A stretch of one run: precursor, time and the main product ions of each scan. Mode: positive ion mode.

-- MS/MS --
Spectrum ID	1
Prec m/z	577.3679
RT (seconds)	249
| m/z | relative abundance [%] |
| :--- | :--- |
| 102.068 | 18 |
| 124.081 | 15 |
| 133.086 | 100 |
| 144.077 | 15 |
| 177.112 | 57 |
| 188.102 | 13 |
| 210.116 | 8 |
| 221.138 | 27 |
| 232.129 | 10 |
| 254.142 | 14 |
| 265.165 | 14 |
| 276.157 | 9 |
| 295.691 | 11 |
| 560.338 | 8 |
| 560.839 | 11 |
| 568.854 | 93 |
| 569.355 | 56 |
| 569.857 | 18 |
| 571.331 | 86 |
| 571.832 | 42 |
| 572.331 | 9 |
| 577.368 | 95 |

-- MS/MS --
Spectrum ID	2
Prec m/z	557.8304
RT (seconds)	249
| m/z | relative abundance [%] |
| :--- | :--- |
| 102.066 | 22 |
| 117.091 | 5 |
| 124.081 | 18 |
| 133.086 | 100 |
| 134.089 | 5 |
| 146.092 | 9 |
| 155.099 | 28 |
| 175.096 | 10 |
| 177.113 | 92 |
| 178.113 | 9 |
| 199.126 | 50 |
| 219.122 | 9 |
| 221.139 | 78 |
| 222.140 | 6 |
| 243.151 | 40 |
| 265.164 | 31 |
| 266.167 | 5 |
| 287.179 | 11 |
| 309.191 | 13 |
| 353.218 | 10 |
| 485.292 | 5 |
| 549.319 | 6 |

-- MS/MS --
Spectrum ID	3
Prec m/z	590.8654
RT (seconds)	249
| m/z | relative abundance [%] |
| :--- | :--- |
| 102.067 | 14 |
| 124.081 | 14 |
| 133.086 | 100 |
| 134.089 | 10 |
| 144.076 | 7 |
| 155.099 | 8 |
| 177.112 | 70 |
| 188.104 | 8 |
| 199.125 | 11 |
| 210.116 | 10 |
| 221.139 | 40 |
| 232.129 | 15 |
| 243.152 | 19 |
| 254.143 | 13 |
| 265.164 | 20 |
| 276.156 | 12 |
| 295.691 | 14 |
| 309.191 | 11 |
| 353.217 | 9 |
| 582.353 | 18 |
| 582.854 | 13 |
| 590.866 | 75 |

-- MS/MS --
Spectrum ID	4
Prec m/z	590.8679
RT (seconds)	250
| m/z | relative abundance [%] |
| :--- | :--- |
| 102.068 | 18 |
| 124.080 | 15 |
| 133.086 | 100 |
| 144.076 | 7 |
| 155.098 | 7 |
| 166.090 | 9 |
| 177.112 | 72 |
| 188.103 | 7 |
| 199.125 | 9 |
| 210.116 | 11 |
| 221.139 | 31 |
| 232.129 | 16 |
| 243.151 | 16 |
| 254.143 | 17 |
| 265.164 | 16 |
| 276.155 | 13 |
| 295.691 | 12 |
| 309.190 | 8 |
| 317.703 | 7 |
| 582.352 | 16 |
| 582.851 | 10 |
| 590.867 | 57 |

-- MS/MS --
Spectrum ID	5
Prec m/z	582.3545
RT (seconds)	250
| m/z | relative abundance [%] |
| :--- | :--- |
| 102.068 | 17 |
| 124.080 | 13 |
| 133.086 | 79 |
| 134.089 | 6 |
| 146.092 | 7 |
| 155.099 | 27 |
| 175.096 | 9 |
| 177.113 | 100 |
| 178.115 | 7 |
| 199.126 | 39 |
| 221.139 | 60 |
| 222.140 | 4 |
| 243.152 | 36 |
| 265.164 | 34 |
| 287.178 | 7 |
| 309.190 | 12 |
| 353.217 | 8 |
| 397.242 | 7 |
| 571.329 | 5 |
| 579.843 | 8 |
| 580.346 | 6 |
| 582.347 | 20 |

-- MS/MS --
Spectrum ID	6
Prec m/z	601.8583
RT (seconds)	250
| m/z | relative abundance [%] |
| :--- | :--- |
| 102.067 | 10 |
| 124.080 | 7 |
| 133.086 | 59 |
| 144.076 | 7 |
| 155.099 | 9 |
| 177.113 | 46 |
| 199.125 | 12 |
| 221.139 | 32 |
| 243.151 | 12 |
| 254.142 | 6 |
| 265.165 | 13 |
| 287.176 | 5 |
| 309.190 | 8 |
| 590.865 | 20 |
| 591.367 | 18 |
| 591.869 | 7 |
| 593.344 | 24 |
| 593.844 | 18 |
| 594.347 | 7 |
| 599.380 | 27 |
| 599.881 | 26 |
| 601.858 | 100 |

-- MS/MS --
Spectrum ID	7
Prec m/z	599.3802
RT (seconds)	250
| m/z | relative abundance [%] |
| :--- | :--- |
| 102.067 | 17 |
| 124.081 | 13 |
| 133.086 | 78 |
| 144.076 | 13 |
| 146.093 | 6 |
| 166.089 | 7 |
| 177.112 | 46 |
| 188.103 | 7 |
| 210.118 | 6 |
| 221.139 | 17 |
| 232.129 | 8 |
| 254.143 | 8 |
| 265.165 | 7 |
| 295.689 | 6 |
| 309.189 | 7 |
| 590.867 | 66 |
| 591.368 | 38 |
| 591.868 | 17 |
| 593.344 | 56 |
| 593.846 | 30 |
| 594.349 | 9 |
| 599.380 | 100 |

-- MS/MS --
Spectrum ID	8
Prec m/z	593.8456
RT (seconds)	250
| m/z | relative abundance [%] |
| :--- | :--- |
| 102.067 | 16 |
| 133.086 | 100 |
| 144.077 | 17 |
| 166.090 | 14 |
| 175.096 | 10 |
| 177.112 | 67 |
| 188.104 | 14 |
| 199.124 | 16 |
| 210.116 | 26 |
| 221.138 | 33 |
| 232.129 | 19 |
| 243.150 | 24 |
| 254.142 | 25 |
| 265.164 | 16 |
| 276.155 | 17 |
| 295.691 | 12 |
| 298.167 | 11 |
| 582.350 | 11 |
| 590.866 | 31 |
| 591.366 | 23 |
| 591.868 | 25 |
| 593.842 | 19 |

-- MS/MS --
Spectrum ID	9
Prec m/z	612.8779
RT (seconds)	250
| m/z | relative abundance [%] |
| :--- | :--- |
| 102.067 | 11 |
| 124.080 | 16 |
| 133.086 | 100 |
| 144.077 | 9 |
| 166.090 | 7 |
| 177.112 | 53 |
| 178.115 | 7 |
| 188.103 | 7 |
| 199.125 | 7 |
| 210.115 | 8 |
| 221.139 | 27 |
| 232.129 | 13 |
| 243.152 | 12 |
| 254.142 | 12 |
| 265.165 | 15 |
| 276.156 | 7 |
| 295.691 | 11 |
| 298.168 | 7 |
| 309.190 | 7 |
| 604.367 | 15 |
| 604.867 | 11 |
| 612.880 | 83 |

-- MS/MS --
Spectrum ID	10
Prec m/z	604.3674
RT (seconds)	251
| m/z | relative abundance [%] |
| :--- | :--- |
| 102.068 | 24 |
| 111.072 | 5 |
| 117.090 | 6 |
| 124.080 | 19 |
| 133.086 | 92 |
| 134.089 | 8 |
| 146.094 | 6 |
| 155.099 | 17 |
| 175.097 | 6 |
| 177.112 | 100 |
| 178.116 | 7 |
| 199.125 | 34 |
| 219.123 | 5 |
| 221.139 | 56 |
| 243.152 | 39 |
| 265.165 | 32 |
| 287.178 | 10 |
| 309.191 | 13 |
| 353.217 | 9 |
| 397.244 | 6 |
| 601.859 | 9 |
| 602.357 | 11 |

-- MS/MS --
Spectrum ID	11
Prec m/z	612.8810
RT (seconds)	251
| m/z | relative abundance [%] |
| :--- | :--- |
| 102.067 | 16 |
| 124.080 | 13 |
| 133.086 | 100 |
| 134.089 | 9 |
| 144.076 | 12 |
| 155.098 | 10 |
| 177.113 | 71 |
| 188.102 | 9 |
| 210.116 | 15 |
| 221.138 | 40 |
| 232.130 | 14 |
| 243.151 | 15 |
| 254.142 | 10 |
| 265.165 | 18 |
| 276.156 | 10 |
| 295.691 | 12 |
| 298.171 | 9 |
| 309.190 | 11 |
| 353.216 | 8 |
| 604.364 | 16 |
| 604.868 | 13 |
| 612.878 | 73 |

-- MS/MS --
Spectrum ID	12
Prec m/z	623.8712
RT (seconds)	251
| m/z | relative abundance [%] |
| :--- | :--- |
| 102.068 | 13 |
| 124.080 | 9 |
| 133.086 | 70 |
| 144.077 | 9 |
| 155.098 | 11 |
| 177.112 | 59 |
| 199.126 | 14 |
| 221.138 | 38 |
| 243.151 | 19 |
| 265.164 | 23 |
| 287.179 | 6 |
| 309.190 | 11 |
| 353.215 | 6 |
| 397.242 | 6 |
| 612.879 | 24 |
| 613.380 | 24 |
| 615.355 | 33 |
| 615.857 | 20 |
| 621.393 | 36 |
| 621.896 | 38 |
| 622.029 | 65 |
| 623.870 | 100 |

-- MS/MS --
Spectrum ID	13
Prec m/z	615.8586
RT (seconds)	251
| m/z | relative abundance [%] |
| :--- | :--- |
| 124.080 | 12 |
| 133.086 | 100 |
| 144.077 | 10 |
| 155.098 | 10 |
| 166.090 | 11 |
| 177.112 | 86 |
| 188.104 | 23 |
| 199.125 | 9 |
| 210.117 | 14 |
| 221.139 | 31 |
| 232.130 | 20 |
| 243.152 | 13 |
| 254.142 | 22 |
| 265.164 | 21 |
| 276.155 | 12 |
| 295.689 | 9 |
| 298.170 | 9 |
| 309.188 | 11 |
| 612.879 | 32 |
| 613.381 | 26 |
| 613.880 | 20 |
| 615.857 | 25 |

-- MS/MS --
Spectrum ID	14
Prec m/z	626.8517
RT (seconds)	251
| m/z | relative abundance [%] |
| :--- | :--- |
| 102.068 | 24 |
| 124.080 | 15 |
| 133.086 | 100 |
| 134.089 | 8 |
| 144.076 | 9 |
| 146.094 | 8 |
| 155.099 | 16 |
| 177.112 | 89 |
| 199.126 | 33 |
| 221.139 | 75 |
| 243.153 | 42 |
| 265.165 | 41 |
| 287.178 | 12 |
| 309.190 | 19 |
| 353.215 | 10 |
| 397.243 | 8 |
| 441.269 | 8 |
| 615.354 | 16 |
| 623.871 | 58 |
| 624.372 | 37 |
| 624.872 | 21 |
| 626.858 | 36 |

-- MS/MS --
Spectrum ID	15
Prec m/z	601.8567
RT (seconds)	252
| m/z | relative abundance [%] |
| :--- | :--- |
| 102.067 | 17 |
| 117.090 | 8 |
| 124.080 | 21 |
| 131.069 | 10 |
| 133.086 | 100 |
| 155.099 | 26 |
| 175.096 | 17 |
| 177.112 | 94 |
| 199.125 | 55 |
| 221.139 | 72 |
| 243.152 | 47 |
| 265.165 | 52 |
| 283.176 | 7 |
| 287.176 | 15 |
| 309.191 | 17 |
| 353.217 | 12 |
| 397.240 | 12 |
| 441.266 | 7 |
| 582.346 | 7 |
| 591.361 | 9 |
| 599.877 | 8 |
| 601.855 | 17 |

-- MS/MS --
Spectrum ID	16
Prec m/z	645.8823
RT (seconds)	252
| m/z | relative abundance [%] |
| :--- | :--- |
| 102.068 | 4 |
| 124.080 | 3 |
| 133.086 | 29 |
| 134.090 | 2 |
| 144.077 | 8 |
| 155.098 | 2 |
| 166.089 | 5 |
| 177.112 | 18 |
| 188.103 | 3 |
| 221.138 | 6 |
| 254.145 | 2 |
| 265.165 | 3 |
| 634.893 | 21 |
| 635.393 | 21 |
| 635.894 | 6 |
| 637.371 | 21 |
| 637.872 | 11 |
| 638.371 | 4 |
| 638.877 | 2 |
| 643.406 | 48 |
| 643.907 | 45 |
| 645.885 | 100 |

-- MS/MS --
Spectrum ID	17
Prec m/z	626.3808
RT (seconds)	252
| m/z | relative abundance [%] |
| :--- | :--- |
| 102.068 | 31 |
| 117.090 | 7 |
| 124.081 | 22 |
| 131.070 | 8 |
| 133.086 | 100 |
| 134.089 | 7 |
| 146.093 | 7 |
| 155.099 | 19 |
| 175.096 | 9 |
| 177.113 | 85 |
| 178.117 | 8 |
| 199.125 | 32 |
| 221.138 | 56 |
| 243.152 | 32 |
| 265.165 | 37 |
| 287.177 | 14 |
| 309.190 | 16 |
| 353.217 | 11 |
| 397.244 | 8 |
| 623.871 | 13 |
| 624.370 | 16 |
| 624.872 | 7 |

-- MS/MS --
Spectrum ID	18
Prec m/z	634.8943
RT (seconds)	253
| m/z | relative abundance [%] |
| :--- | :--- |
| 102.068 | 12 |
| 124.080 | 19 |
| 131.070 | 9 |
| 133.086 | 100 |
| 144.076 | 10 |
| 155.100 | 8 |
| 166.090 | 8 |
| 175.097 | 8 |
| 177.112 | 76 |
| 188.102 | 10 |
| 210.115 | 11 |
| 221.139 | 25 |
| 232.128 | 13 |
| 243.151 | 12 |
| 254.142 | 12 |
| 265.164 | 17 |
| 295.689 | 13 |
| 309.189 | 11 |
| 317.703 | 13 |
| 353.215 | 9 |
| 626.378 | 15 |
| 634.892 | 89 |

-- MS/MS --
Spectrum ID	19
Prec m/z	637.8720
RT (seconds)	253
| m/z | relative abundance [%] |
| :--- | :--- |
| 102.067 | 21 |
| 124.081 | 14 |
| 131.068 | 11 |
| 133.086 | 100 |
| 144.075 | 17 |
| 166.090 | 13 |
| 177.112 | 73 |
| 178.116 | 12 |
| 188.102 | 22 |
| 199.126 | 12 |
| 210.114 | 14 |
| 221.138 | 34 |
| 232.129 | 36 |
| 243.152 | 17 |
| 254.144 | 19 |
| 265.166 | 23 |
| 276.154 | 11 |
| 353.215 | 12 |
| 634.890 | 38 |
| 635.392 | 27 |
| 635.896 | 15 |
| 637.868 | 20 |

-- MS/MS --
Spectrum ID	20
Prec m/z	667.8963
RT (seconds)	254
| m/z | relative abundance [%] |
| :--- | :--- |
| 102.067 | 9 |
| 124.080 | 6 |
| 133.086 | 50 |
| 144.077 | 10 |
| 146.094 | 5 |
| 155.098 | 5 |
| 166.090 | 5 |
| 177.112 | 34 |
| 199.125 | 8 |
| 221.139 | 16 |
| 243.151 | 7 |
| 265.165 | 10 |
| 309.190 | 4 |
| 656.904 | 12 |
| 657.406 | 12 |
| 657.908 | 4 |
| 659.382 | 12 |
| 659.886 | 10 |
| 660.385 | 4 |
| 665.419 | 38 |
| 665.921 | 45 |
| 667.898 | 100 |

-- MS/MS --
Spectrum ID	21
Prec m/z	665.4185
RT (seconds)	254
| m/z | relative abundance [%] |
| :--- | :--- |
| 102.067 | 6 |
| 124.080 | 7 |
| 131.070 | 4 |
| 133.086 | 51 |
| 144.077 | 11 |
| 146.095 | 3 |
| 155.099 | 6 |
| 166.090 | 7 |
| 175.097 | 3 |
| 177.112 | 32 |
| 178.116 | 4 |
| 188.104 | 4 |
| 221.138 | 9 |
| 232.128 | 3 |
| 265.164 | 9 |
| 656.906 | 32 |
| 657.405 | 21 |
| 657.907 | 6 |
| 659.382 | 17 |
| 659.884 | 12 |
| 660.892 | 3 |
| 665.420 | 100 |

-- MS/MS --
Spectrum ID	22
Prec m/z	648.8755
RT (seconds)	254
| m/z | relative abundance [%] |
| :--- | :--- |
| 102.067 | 35 |
| 124.080 | 17 |
| 131.071 | 8 |
| 133.086 | 100 |
| 134.088 | 9 |
| 144.076 | 7 |
| 155.099 | 16 |
| 175.096 | 11 |
| 177.112 | 88 |
| 199.125 | 37 |
| 219.123 | 8 |
| 221.139 | 63 |
| 243.151 | 43 |
| 265.165 | 34 |
| 287.178 | 16 |
| 309.192 | 15 |
| 353.217 | 12 |
| 397.242 | 10 |
| 441.268 | 8 |
| 645.884 | 21 |
| 646.386 | 16 |
| 646.885 | 10 |

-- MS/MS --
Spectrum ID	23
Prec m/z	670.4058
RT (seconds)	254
| m/z | relative abundance [%] |
| :--- | :--- |
| 102.067 | 27 |
| 124.081 | 21 |
| 133.086 | 100 |
| 134.090 | 8 |
| 144.077 | 8 |
| 146.094 | 8 |
| 155.099 | 13 |
| 175.097 | 7 |
| 177.113 | 58 |
| 199.126 | 15 |
| 221.139 | 38 |
| 243.152 | 24 |
| 265.165 | 31 |
| 287.178 | 10 |
| 309.192 | 15 |
| 353.217 | 8 |
| 397.243 | 8 |
| 441.269 | 6 |
| 659.382 | 6 |
| 667.896 | 38 |
| 668.397 | 30 |
| 668.900 | 10 |

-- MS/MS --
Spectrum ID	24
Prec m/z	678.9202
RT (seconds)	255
| m/z | relative abundance [%] |
| :--- | :--- |
| 102.067 | 15 |
| 124.080 | 14 |
| 133.086 | 100 |
| 144.077 | 11 |
| 146.094 | 7 |
| 155.098 | 7 |
| 175.096 | 8 |
| 177.112 | 64 |
| 178.114 | 8 |
| 221.138 | 19 |
| 232.128 | 8 |
| 243.152 | 9 |
| 254.142 | 10 |
| 265.166 | 13 |
| 276.153 | 8 |
| 295.690 | 12 |
| 309.188 | 8 |
| 317.704 | 8 |
| 353.215 | 6 |
| 670.403 | 10 |
| 670.909 | 7 |
| 678.919 | 98 |

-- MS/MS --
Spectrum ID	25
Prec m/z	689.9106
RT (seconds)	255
| m/z | relative abundance [%] |
| :--- | :--- |
| 102.068 | 5 |
| 124.081 | 6 |
| 131.071 | 4 |
| 133.086 | 37 |
| 144.077 | 13 |
| 146.095 | 3 |
| 155.098 | 4 |
| 166.090 | 6 |
| 177.112 | 22 |
| 199.125 | 5 |
| 221.139 | 11 |
| 243.152 | 5 |
| 265.165 | 7 |
| 309.191 | 5 |
| 678.920 | 13 |
| 679.420 | 7 |
| 679.923 | 5 |
| 681.397 | 7 |
| 681.900 | 5 |
| 687.434 | 54 |
| 687.935 | 40 |
| 689.911 | 100 |

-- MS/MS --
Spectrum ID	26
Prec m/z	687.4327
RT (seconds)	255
| m/z | relative abundance [%] |
| :--- | :--- |
| 102.067 | 5 |
| 117.090 | 3 |
| 124.081 | 7 |
| 131.068 | 3 |
| 133.086 | 58 |
| 144.077 | 11 |
| 146.094 | 3 |
| 155.099 | 7 |
| 166.090 | 7 |
| 175.096 | 4 |
| 177.112 | 31 |
| 188.104 | 4 |
| 221.138 | 9 |
| 265.162 | 3 |
| 678.919 | 18 |
| 679.422 | 15 |
| 679.920 | 6 |
| 680.424 | 4 |
| 681.398 | 11 |
| 681.894 | 9 |
| 682.399 | 4 |
| 687.432 | 100 |

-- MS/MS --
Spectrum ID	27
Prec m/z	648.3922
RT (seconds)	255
| m/z | relative abundance [%] |
| :--- | :--- |
| 102.068 | 30 |
| 113.061 | 8 |
| 117.090 | 10 |
| 124.080 | 21 |
| 133.086 | 100 |
| 134.090 | 20 |
| 146.093 | 19 |
| 155.098 | 23 |
| 175.095 | 8 |
| 177.112 | 92 |
| 178.115 | 7 |
| 199.125 | 44 |
| 221.139 | 52 |
| 243.151 | 32 |
| 265.164 | 38 |
| 287.177 | 13 |
| 309.190 | 20 |
| 353.217 | 19 |
| 503.294 | 9 |
| 645.889 | 8 |
| 646.880 | 10 |
| 648.387 | 18 |

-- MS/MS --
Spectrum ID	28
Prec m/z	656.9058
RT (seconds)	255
| m/z | relative abundance [%] |
| :--- | :--- |
| 102.067 | 26 |
| 122.066 | 13 |
| 124.081 | 15 |
| 133.086 | 100 |
| 144.077 | 12 |
| 166.087 | 12 |
| 175.097 | 30 |
| 177.112 | 82 |
| 178.113 | 15 |
| 199.123 | 16 |
| 221.137 | 29 |
| 232.130 | 24 |
| 252.168 | 12 |
| 265.162 | 21 |
| 276.154 | 28 |
| 295.692 | 19 |
| 296.197 | 14 |
| 298.164 | 16 |
| 317.702 | 14 |
| 353.215 | 16 |
| 397.238 | 11 |
| 656.904 | 32 |

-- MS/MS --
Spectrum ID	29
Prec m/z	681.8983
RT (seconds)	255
| m/z | relative abundance [%] |
| :--- | :--- |
| 124.080 | 15 |
| 133.086 | 100 |
| 134.088 | 13 |
| 144.077 | 15 |
| 155.098 | 17 |
| 166.089 | 11 |
| 177.112 | 81 |
| 188.103 | 13 |
| 210.116 | 15 |
| 221.139 | 28 |
| 232.128 | 14 |
| 243.150 | 12 |
| 254.143 | 13 |
| 265.165 | 21 |
| 274.177 | 12 |
| 276.156 | 19 |
| 298.170 | 12 |
| 309.190 | 14 |
| 678.919 | 62 |
| 679.420 | 46 |
| 679.924 | 29 |
| 681.898 | 37 |

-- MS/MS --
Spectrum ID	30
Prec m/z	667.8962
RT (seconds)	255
| m/z | relative abundance [%] |
| :--- | :--- |
| 102.068 | 22 |
| 124.080 | 21 |
| 131.068 | 8 |
| 133.086 | 100 |
| 146.093 | 10 |
| 155.099 | 18 |
| 175.097 | 12 |
| 177.112 | 95 |
| 199.125 | 15 |
| 221.139 | 41 |
| 243.151 | 24 |
| 265.165 | 31 |
| 287.177 | 13 |
| 309.191 | 16 |
| 353.214 | 10 |
| 397.240 | 8 |
| 441.271 | 6 |
| 648.385 | 7 |
| 661.400 | 7 |
| 665.416 | 14 |
| 665.917 | 9 |
| 667.895 | 22 |

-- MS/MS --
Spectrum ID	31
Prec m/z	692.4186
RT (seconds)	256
| m/z | relative abundance [%] |
| :--- | :--- |
| 102.067 | 20 |
| 124.080 | 22 |
| 131.071 | 8 |
| 133.086 | 100 |
| 155.099 | 13 |
| 175.095 | 9 |
| 177.113 | 81 |
| 199.126 | 16 |
| 221.139 | 55 |
| 243.151 | 39 |
| 265.164 | 34 |
| 287.176 | 12 |
| 309.190 | 19 |
| 327.200 | 8 |
| 353.216 | 19 |
| 397.244 | 12 |
| 441.267 | 10 |
| 485.296 | 9 |
| 689.909 | 35 |
| 690.410 | 26 |
| 690.914 | 15 |
| 692.412 | 73 |

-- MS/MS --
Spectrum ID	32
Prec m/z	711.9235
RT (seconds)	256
| m/z | relative abundance [%] |
| :--- | :--- |
| 102.067 | 12 |
| 124.080 | 11 |
| 133.086 | 66 |
| 134.088 | 7 |
| 144.077 | 16 |
| 155.098 | 10 |
| 166.090 | 7 |
| 177.112 | 40 |
| 199.125 | 7 |
| 221.139 | 20 |
| 243.151 | 9 |
| 265.164 | 18 |
| 287.177 | 6 |
| 309.191 | 10 |
| 397.242 | 5 |
| 700.931 | 12 |
| 701.430 | 10 |
| 703.411 | 9 |
| 703.906 | 6 |
| 709.445 | 52 |
| 709.947 | 42 |
| 711.923 | 100 |

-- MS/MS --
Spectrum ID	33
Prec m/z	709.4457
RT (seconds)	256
| m/z | relative abundance [%] |
| :--- | :--- |
| 102.067 | 9 |
| 124.080 | 8 |
| 131.071 | 5 |
| 133.086 | 64 |
| 134.091 | 7 |
| 144.077 | 19 |
| 146.092 | 5 |
| 155.100 | 12 |
| 166.089 | 11 |
| 175.096 | 4 |
| 177.112 | 40 |
| 178.114 | 6 |
| 199.125 | 5 |
| 221.139 | 13 |
| 265.166 | 5 |
| 309.188 | 5 |
| 700.931 | 21 |
| 701.433 | 9 |
| 701.934 | 6 |
| 703.410 | 15 |
| 703.908 | 6 |
| 709.445 | 100 |

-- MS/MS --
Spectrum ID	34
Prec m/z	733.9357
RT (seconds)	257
| m/z | relative abundance [%] |
| :--- | :--- |
| 102.067 | 4 |
| 124.081 | 3 |
| 133.086 | 34 |
| 144.077 | 12 |
| 146.094 | 3 |
| 155.099 | 4 |
| 166.091 | 9 |
| 177.113 | 19 |
| 188.103 | 3 |
| 221.138 | 6 |
| 265.165 | 3 |
| 722.945 | 9 |
| 723.445 | 6 |
| 723.948 | 4 |
| 725.423 | 7 |
| 725.925 | 5 |
| 731.460 | 74 |
| 731.962 | 45 |
| 733.938 | 100 |

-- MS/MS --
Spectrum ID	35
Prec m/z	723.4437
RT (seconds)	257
| m/z | relative abundance [%] |
| :--- | :--- |
| 102.067 | 8 |
| 124.080 | 19 |
| 133.086 | 100 |
| 134.090 | 7 |
| 144.077 | 14 |
| 146.094 | 7 |
| 155.100 | 9 |
| 166.089 | 6 |
| 175.096 | 10 |
| 177.113 | 56 |
| 178.115 | 7 |
| 188.104 | 6 |
| 221.138 | 23 |
| 232.128 | 6 |
| 254.142 | 9 |
| 265.164 | 11 |
| 276.157 | 6 |
| 295.691 | 6 |
| 309.191 | 10 |
| 317.704 | 9 |
| 397.243 | 7 |
| 723.449 | 89 |

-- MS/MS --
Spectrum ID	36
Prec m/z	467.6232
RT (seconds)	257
| m/z | relative abundance [%] |
| :--- | :--- |
| 102.068 | 22 |
| 124.081 | 24 |
| 133.086 | 100 |
| 134.090 | 7 |
| 144.077 | 15 |
| 146.093 | 14 |
| 155.099 | 30 |
| 166.088 | 17 |
| 175.097 | 7 |
| 177.112 | 88 |
| 178.114 | 8 |
| 188.104 | 11 |
| 199.126 | 41 |
| 210.115 | 7 |
| 221.139 | 44 |
| 232.129 | 7 |
| 243.151 | 12 |
| 254.139 | 7 |
| 265.164 | 16 |
| 345.145 | 7 |
| 393.207 | 7 |
| 437.238 | 7 |

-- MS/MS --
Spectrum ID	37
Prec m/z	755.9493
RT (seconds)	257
| m/z | relative abundance [%] |
| :--- | :--- |
| 124.081 | 4 |
| 133.086 | 40 |
| 134.088 | 3 |
| 144.077 | 15 |
| 146.095 | 3 |
| 155.100 | 3 |
| 166.090 | 9 |
| 175.098 | 2 |
| 177.112 | 23 |
| 188.103 | 3 |
| 210.115 | 2 |
| 221.139 | 6 |
| 265.166 | 3 |
| 744.961 | 7 |
| 745.459 | 7 |
| 745.964 | 3 |
| 747.436 | 4 |
| 747.936 | 5 |
| 753.473 | 66 |
| 753.975 | 50 |
| 755.952 | 100 |

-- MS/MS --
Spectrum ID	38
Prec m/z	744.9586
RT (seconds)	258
| m/z | relative abundance [%] |
| :--- | :--- |
| 102.068 | 11 |
| 117.092 | 5 |
| 124.080 | 10 |
| 131.070 | 5 |
| 133.086 | 82 |
| 134.088 | 7 |
| 144.077 | 12 |
| 146.095 | 7 |
| 155.099 | 15 |
| 166.089 | 9 |
| 175.099 | 6 |
| 177.113 | 60 |
| 178.116 | 7 |
| 221.139 | 15 |
| 254.141 | 4 |
| 265.166 | 6 |
| 295.691 | 8 |
| 309.193 | 9 |
| 353.216 | 6 |
| 397.245 | 5 |
| 736.444 | 7 |
| 744.958 | 100 |

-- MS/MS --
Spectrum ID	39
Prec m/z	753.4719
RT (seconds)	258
| m/z | relative abundance [%] |
| :--- | :--- |
| 102.068 | 6 |
| 117.091 | 4 |
| 124.080 | 9 |
| 131.070 | 3 |
| 133.086 | 58 |
| 134.088 | 4 |
| 144.077 | 21 |
| 146.094 | 5 |
| 155.099 | 11 |
| 166.090 | 12 |
| 175.097 | 3 |
| 177.113 | 36 |
| 178.116 | 3 |
| 188.103 | 5 |
| 199.124 | 3 |
| 221.138 | 10 |
| 265.164 | 3 |
| 744.958 | 10 |
| 745.462 | 9 |
| 747.437 | 7 |
| 747.933 | 5 |
| 753.473 | 100 |

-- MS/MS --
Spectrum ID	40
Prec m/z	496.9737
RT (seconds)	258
| m/z | relative abundance [%] |
| :--- | :--- |
| 102.067 | 17 |
| 117.091 | 5 |
| 124.081 | 16 |
| 131.070 | 7 |
| 133.086 | 99 |
| 144.077 | 11 |
| 146.094 | 22 |
| 155.099 | 37 |
| 166.090 | 16 |
| 168.107 | 10 |
| 175.096 | 8 |
| 177.112 | 100 |
| 178.114 | 7 |
| 188.104 | 19 |
| 199.125 | 32 |
| 210.116 | 19 |
| 221.139 | 60 |
| 232.129 | 8 |
| 243.151 | 23 |
| 265.165 | 21 |
| 309.191 | 7 |
| 353.216 | 7 |

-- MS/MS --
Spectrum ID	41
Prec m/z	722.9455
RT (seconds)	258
| m/z | relative abundance [%] |
| :--- | :--- |
| 102.067 | 15 |
| 124.080 | 24 |
| 131.070 | 14 |
| 133.086 | 100 |
| 134.089 | 16 |
| 144.077 | 15 |
| 146.094 | 10 |
| 155.098 | 17 |
| 166.091 | 18 |
| 175.095 | 21 |
| 177.113 | 61 |
| 221.139 | 43 |
| 243.151 | 14 |
| 265.163 | 12 |
| 276.153 | 12 |
| 295.690 | 11 |
| 296.188 | 21 |
| 298.173 | 9 |
| 339.720 | 9 |
| 397.241 | 12 |
| 714.428 | 11 |
| 722.944 | 70 |

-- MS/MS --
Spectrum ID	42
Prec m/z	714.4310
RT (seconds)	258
| m/z | relative abundance [%] |
| :--- | :--- |
| 102.068 | 16 |
| 124.080 | 30 |
| 131.069 | 9 |
| 133.086 | 100 |
| 137.054 | 9 |
| 144.078 | 8 |
| 146.092 | 14 |
| 155.099 | 23 |
| 177.112 | 61 |
| 221.138 | 46 |
| 222.142 | 10 |
| 243.149 | 14 |
| 256.162 | 7 |
| 265.165 | 19 |
| 287.180 | 7 |
| 309.191 | 8 |
| 353.216 | 7 |
| 371.224 | 7 |
| 397.238 | 9 |
| 711.947 | 11 |
| 712.407 | 9 |
| 714.433 | 28 |

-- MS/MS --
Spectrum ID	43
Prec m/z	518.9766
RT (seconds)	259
| m/z | relative abundance [%] |
| :--- | :--- |
| 102.068 | 18 |
| 117.091 | 5 |
| 124.081 | 19 |
| 133.087 | 78 |
| 134.090 | 4 |
| 144.077 | 5 |
| 146.094 | 20 |
| 155.099 | 47 |
| 166.090 | 7 |
| 168.107 | 10 |
| 175.096 | 7 |
| 177.113 | 100 |
| 178.117 | 5 |
| 188.103 | 5 |
| 190.119 | 6 |
| 199.126 | 41 |
| 210.116 | 5 |
| 221.139 | 53 |
| 222.142 | 4 |
| 243.152 | 20 |
| 265.165 | 18 |
| 309.191 | 7 |

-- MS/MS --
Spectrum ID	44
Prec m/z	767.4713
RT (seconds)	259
| m/z | relative abundance [%] |
| :--- | :--- |
| 102.068 | 8 |
| 117.090 | 9 |
| 124.081 | 10 |
| 131.070 | 7 |
| 133.086 | 100 |
| 134.089 | 13 |
| 144.078 | 16 |
| 155.099 | 10 |
| 166.088 | 10 |
| 175.096 | 7 |
| 177.113 | 55 |
| 188.105 | 8 |
| 221.140 | 16 |
| 232.129 | 6 |
| 265.166 | 13 |
| 276.153 | 6 |
| 295.690 | 6 |
| 309.191 | 10 |
| 353.214 | 8 |
| 397.241 | 6 |
| 758.456 | 5 |
| 767.472 | 46 |

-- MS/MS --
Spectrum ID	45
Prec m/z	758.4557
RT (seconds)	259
| m/z | relative abundance [%] |
| :--- | :--- |
| 102.068 | 20 |
| 124.081 | 24 |
| 133.086 | 100 |
| 144.076 | 15 |
| 146.092 | 12 |
| 155.098 | 22 |
| 166.091 | 9 |
| 175.097 | 12 |
| 177.112 | 63 |
| 199.125 | 9 |
| 221.138 | 37 |
| 243.152 | 14 |
| 265.164 | 30 |
| 309.190 | 14 |
| 353.214 | 14 |
| 397.241 | 9 |
| 441.267 | 10 |
| 485.295 | 9 |
| 755.948 | 50 |
| 756.450 | 36 |
| 756.948 | 15 |
| 758.448 | 70 |

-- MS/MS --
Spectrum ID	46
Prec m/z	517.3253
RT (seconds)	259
| m/z | relative abundance [%] |
| :--- | :--- |
| 102.067 | 19 |
| 117.091 | 4 |
| 124.081 | 16 |
| 133.086 | 94 |
| 144.077 | 5 |
| 146.093 | 19 |
| 155.099 | 36 |
| 166.090 | 6 |
| 168.107 | 8 |
| 175.096 | 5 |
| 177.113 | 100 |
| 188.102 | 7 |
| 190.120 | 4 |
| 199.126 | 38 |
| 210.116 | 5 |
| 219.122 | 4 |
| 221.139 | 49 |
| 232.130 | 5 |
| 243.151 | 16 |
| 265.166 | 15 |
| 309.190 | 8 |
| 353.216 | 4 |

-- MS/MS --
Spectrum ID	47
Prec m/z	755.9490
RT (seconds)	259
| m/z | relative abundance [%] |
| :--- | :--- |
| 102.068 | 25 |
| 113.060 | 9 |
| 124.080 | 15 |
| 133.086 | 100 |
| 144.078 | 17 |
| 146.094 | 7 |
| 155.098 | 14 |
| 166.090 | 17 |
| 175.099 | 12 |
| 177.111 | 69 |
| 199.124 | 14 |
| 221.138 | 31 |
| 243.150 | 14 |
| 265.164 | 17 |
| 287.178 | 10 |
| 309.191 | 16 |
| 353.218 | 14 |
| 397.241 | 8 |
| 485.292 | 8 |
| 753.469 | 35 |
| 753.971 | 29 |
| 755.951 | 47 |

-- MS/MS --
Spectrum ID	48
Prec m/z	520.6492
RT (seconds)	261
| m/z | relative abundance [%] |
| :--- | :--- |
| 102.068 | 19 |
| 124.081 | 19 |
| 131.070 | 5 |
| 133.086 | 88 |
| 134.090 | 8 |
| 146.094 | 19 |
| 155.099 | 56 |
| 166.091 | 4 |
| 168.107 | 15 |
| 175.096 | 8 |
| 177.112 | 100 |
| 178.114 | 7 |
| 190.120 | 5 |
| 199.125 | 47 |
| 219.124 | 5 |
| 221.139 | 51 |
| 222.141 | 3 |
| 243.152 | 20 |
| 265.164 | 14 |
| 309.191 | 5 |
| 353.218 | 5 |
| 415.254 | 4 |

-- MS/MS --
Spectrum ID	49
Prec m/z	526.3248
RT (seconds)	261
| m/z | relative abundance [%] |
| :--- | :--- |
| 102.068 | 21 |
| 124.080 | 18 |
| 133.086 | 98 |
| 144.077 | 10 |
| 146.094 | 18 |
| 155.099 | 35 |
| 166.090 | 18 |
| 168.107 | 15 |
| 175.097 | 7 |
| 177.112 | 100 |
| 188.103 | 14 |
| 190.120 | 9 |
| 199.125 | 30 |
| 210.117 | 12 |
| 221.138 | 64 |
| 232.130 | 9 |
| 243.151 | 29 |
| 265.165 | 22 |
| 287.174 | 10 |
| 309.191 | 9 |
| 353.215 | 15 |
| 397.244 | 7 |

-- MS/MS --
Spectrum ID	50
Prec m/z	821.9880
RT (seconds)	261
| m/z | relative abundance [%] |
| :--- | :--- |
| 102.067 | 6 |
| 117.090 | 6 |
| 124.080 | 13 |
| 133.086 | 78 |
| 134.088 | 5 |
| 144.077 | 16 |
| 146.095 | 7 |
| 155.099 | 7 |
| 166.091 | 13 |
| 175.096 | 5 |
| 177.112 | 47 |
| 178.115 | 4 |
| 188.104 | 8 |
| 199.126 | 5 |
| 221.138 | 11 |
| 265.164 | 8 |
| 810.997 | 5 |
| 811.494 | 5 |
| 813.467 | 5 |
| 819.512 | 46 |
| 820.015 | 43 |
| 821.988 | 100 |

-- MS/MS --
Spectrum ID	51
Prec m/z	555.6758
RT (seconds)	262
| m/z | relative abundance [%] |
| :--- | :--- |
| 102.067 | 22 |
| 124.081 | 17 |
| 133.086 | 100 |
| 144.076 | 10 |
| 146.094 | 13 |
| 155.099 | 25 |
| 166.090 | 10 |
| 168.106 | 7 |
| 175.096 | 6 |
| 177.113 | 85 |
| 178.116 | 5 |
| 188.104 | 14 |
| 199.126 | 31 |
| 210.117 | 14 |
| 221.139 | 55 |
| 232.130 | 13 |
| 243.151 | 29 |
| 254.142 | 10 |
| 265.166 | 21 |
| 309.191 | 11 |
| 353.216 | 6 |
| 397.243 | 6 |

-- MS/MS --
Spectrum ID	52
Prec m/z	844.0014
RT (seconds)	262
| m/z | relative abundance [%] |
| :--- | :--- |
| 102.068 | 12 |
| 117.091 | 7 |
| 124.081 | 13 |
| 131.069 | 9 |
| 133.086 | 100 |
| 134.090 | 9 |
| 144.077 | 24 |
| 146.093 | 10 |
| 155.099 | 16 |
| 166.090 | 31 |
| 168.108 | 7 |
| 175.098 | 7 |
| 177.112 | 64 |
| 188.102 | 12 |
| 221.139 | 25 |
| 265.163 | 8 |
| 309.192 | 9 |
| 353.217 | 7 |
| 833.510 | 7 |
| 841.524 | 65 |
| 842.026 | 58 |
| 844.001 | 90 |

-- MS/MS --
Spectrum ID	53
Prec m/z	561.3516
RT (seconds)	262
| m/z | relative abundance [%] |
| :--- | :--- |
| 102.068 | 19 |
| 124.080 | 20 |
| 133.086 | 89 |
| 134.089 | 5 |
| 144.077 | 5 |
| 146.094 | 17 |
| 155.099 | 34 |
| 166.090 | 5 |
| 168.107 | 13 |
| 175.096 | 7 |
| 177.113 | 100 |
| 178.115 | 5 |
| 188.103 | 6 |
| 190.120 | 5 |
| 199.126 | 49 |
| 221.139 | 65 |
| 243.152 | 22 |
| 254.145 | 5 |
| 265.165 | 21 |
| 276.155 | 6 |
| 309.190 | 9 |
| 353.219 | 6 |

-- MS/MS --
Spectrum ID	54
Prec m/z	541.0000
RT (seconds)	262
| m/z | relative abundance [%] |
| :--- | :--- |
| 102.068 | 26 |
| 117.091 | 8 |
| 124.081 | 15 |
| 133.086 | 100 |
| 144.077 | 9 |
| 146.093 | 8 |
| 155.099 | 40 |
| 166.089 | 14 |
| 168.108 | 8 |
| 175.098 | 8 |
| 177.112 | 87 |
| 178.115 | 17 |
| 188.103 | 19 |
| 199.125 | 40 |
| 210.117 | 10 |
| 221.138 | 52 |
| 232.130 | 14 |
| 243.151 | 23 |
| 265.165 | 27 |
| 276.154 | 10 |
| 309.190 | 14 |
| 353.214 | 11 |

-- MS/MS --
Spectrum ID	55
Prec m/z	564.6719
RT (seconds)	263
| m/z | relative abundance [%] |
| :--- | :--- |
| 102.067 | 19 |
| 117.090 | 4 |
| 124.080 | 19 |
| 131.069 | 5 |
| 133.085 | 72 |
| 134.089 | 6 |
| 146.093 | 15 |
| 155.098 | 39 |
| 168.106 | 11 |
| 175.095 | 6 |
| 177.112 | 100 |
| 178.114 | 6 |
| 190.117 | 8 |
| 199.124 | 37 |
| 219.121 | 4 |
| 221.137 | 63 |
| 222.140 | 4 |
| 243.150 | 29 |
| 265.163 | 24 |
| 309.189 | 7 |
| 353.215 | 5 |
| 459.275 | 4 |

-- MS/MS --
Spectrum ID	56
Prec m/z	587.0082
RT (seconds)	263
| m/z | relative abundance [%] |
| :--- | :--- |
| 102.067 | 25 |
| 117.090 | 6 |
| 124.080 | 19 |
| 133.085 | 100 |
| 144.076 | 8 |
| 146.093 | 12 |
| 155.098 | 24 |
| 166.089 | 12 |
| 168.106 | 9 |
| 177.112 | 84 |
| 188.102 | 11 |
| 199.124 | 34 |
| 210.115 | 11 |
| 221.138 | 56 |
| 232.127 | 13 |
| 243.150 | 27 |
| 254.140 | 10 |
| 265.163 | 24 |
| 287.170 | 9 |
| 295.687 | 6 |
| 309.190 | 9 |
| 353.215 | 10 |

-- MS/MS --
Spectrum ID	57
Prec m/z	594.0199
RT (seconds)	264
| m/z | relative abundance [%] |
| :--- | :--- |
| 102.066 | 20 |
| 117.089 | 5 |
| 124.079 | 17 |
| 131.068 | 4 |
| 133.085 | 82 |
| 134.088 | 4 |
| 146.091 | 12 |
| 155.097 | 32 |
| 168.105 | 10 |
| 175.094 | 6 |
| 177.111 | 100 |
| 178.112 | 6 |
| 190.117 | 7 |
| 199.123 | 45 |
| 219.119 | 5 |
| 221.137 | 63 |
| 243.149 | 35 |
| 265.162 | 32 |
| 287.174 | 6 |
| 309.187 | 9 |
| 353.213 | 7 |
| 397.239 | 4 |

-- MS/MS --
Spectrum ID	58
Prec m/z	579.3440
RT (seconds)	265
| m/z | relative abundance [%] |
| :--- | :--- |
| 102.066 | 28 |
| 124.079 | 18 |
| 131.068 | 6 |
| 133.084 | 94 |
| 134.089 | 6 |
| 146.091 | 24 |
| 155.097 | 38 |
| 161.115 | 5 |
| 168.104 | 11 |
| 175.095 | 7 |
| 177.110 | 100 |
| 178.111 | 10 |
| 190.119 | 5 |
| 199.122 | 64 |
| 219.120 | 6 |
| 221.136 | 80 |
| 222.139 | 5 |
| 243.148 | 40 |
| 265.161 | 24 |
| 309.187 | 16 |
| 353.214 | 8 |
| 441.262 | 5 |

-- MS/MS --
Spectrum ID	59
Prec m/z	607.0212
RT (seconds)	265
| m/z | relative abundance [%] |
| :--- | :--- |
| 102.066 | 33 |
| 117.089 | 5 |
| 124.079 | 26 |
| 131.068 | 5 |
| 133.085 | 89 |
| 134.088 | 6 |
| 146.092 | 15 |
| 155.097 | 39 |
| 168.105 | 10 |
| 175.095 | 6 |
| 177.111 | 100 |
| 178.114 | 5 |
| 190.117 | 5 |
| 199.123 | 54 |
| 219.121 | 5 |
| 221.137 | 75 |
| 243.149 | 41 |
| 265.162 | 36 |
| 287.174 | 8 |
| 309.187 | 15 |
| 353.213 | 8 |
| 397.238 | 5 |

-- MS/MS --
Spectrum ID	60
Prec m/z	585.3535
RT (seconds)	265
| m/z | relative abundance [%] |
| :--- | :--- |
| 102.067 | 16 |
| 124.078 | 17 |
| 133.084 | 100 |
| 146.092 | 25 |
| 155.097 | 23 |
| 166.089 | 13 |
| 168.103 | 19 |
| 175.093 | 11 |
| 177.110 | 98 |
| 188.102 | 18 |
| 199.124 | 30 |
| 210.112 | 13 |
| 212.125 | 9 |
| 219.117 | 10 |
| 221.136 | 65 |
| 243.149 | 50 |
| 254.140 | 17 |
| 265.162 | 27 |
| 287.175 | 10 |
| 309.188 | 13 |
| 353.214 | 13 |
| 437.226 | 8 |

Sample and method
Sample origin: Homo sapiens
Mass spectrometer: maXis
Study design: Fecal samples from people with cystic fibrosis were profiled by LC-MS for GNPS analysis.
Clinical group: cystic fibrosis
Material: feces
Data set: CF Fecal study
